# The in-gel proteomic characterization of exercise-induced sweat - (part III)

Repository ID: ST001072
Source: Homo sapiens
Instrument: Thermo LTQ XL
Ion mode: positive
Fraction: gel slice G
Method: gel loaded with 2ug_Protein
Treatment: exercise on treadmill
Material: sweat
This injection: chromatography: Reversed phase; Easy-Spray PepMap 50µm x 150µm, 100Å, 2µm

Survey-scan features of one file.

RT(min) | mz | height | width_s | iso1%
21.28 | 523.283 | 5.9e5 | 34 | 46
21.28 | 758.413 | 4.1e5 | 34 | 32
21.28 | 932.477 | 2.8e5 | 34 | 41
21.28 | 661.361 | 2.3e5 | 27 | 29
21.28 | 379.710 | 1.9e5 | 34 | 29
21.28 | 845.445 | 1.6e5 | 34 | 49
21.28 | 590.324 | 1.2e5 | 27 | -
21.28 | 423.226 | 1.0e5 | 27 | 55
21.28 | 542.257 | 7.7e4 | 19 | -
21.28 | 489.276 | 6.8e4 | 19 | -
21.28 | 733.308 | 4.5e4 | 27 | 60
21.39 | 484.066 | 2.6e5 | 150 | -
21.62 | 572.997 | 2.5e5 | 238 | 17
21.62 | 461.009 | 5.1e4 | 239 | -
21.62 | 907.060 | 4.8e4 | 127 | 47
21.74 | 773.004 | 3.2e5 | 23 | -
21.74 | 437.052 | 1.2e5 | 165 | -
21.87 | 889.023 | 4.7e4 | 186 | 82
22.00 | 847.465 | 3.0e5 | 38 | -
22.00 | 857.101 | 5.8e4 | 92 | -
22.12 | 993.048 | 3.0e5 | 179 | 35
22.12 | 686.155 | 1.0e5 | 86 | 30
22.12 | 882.134 | 1.0e5 | 116 | 29
22.12 | 467.017 | 9.9e4 | 223 | -
22.12 | 1287.115 | 8.6e4 | 137 | -
22.12 | 585.358 | 7.5e4 | 56 | -
22.12 | 903.014 | 7.5e4 | 209 | 48
22.12 | 897.023 | 7.2e4 | 174 | -
22.12 | 708.137 | 6.1e4 | 72 | -
22.12 | 476.972 | 5.8e4 | 202 | -
22.12 | 899.162 | 5.2e4 | 106 | 40
22.12 | 977.067 | 4.8e4 | 142 | -
22.12 | 1326.084 | 4.6e4 | 146 | -
22.12 | 921.018 | 4.3e4 | 127 | -
22.24 | 886.075 | 2.4e5 | 160 | -
22.24 | 1335.083 | 1.1e5 | 129 | -
22.24 | 909.028 | 8.5e4 | 194 | 38
22.24 | 464.974 | 7.1e4 | 223 | -
22.24 | 1338.127 | 5.3e4 | 98 | -
22.24 | 1334.187 | 4.8e4 | 160 | 110
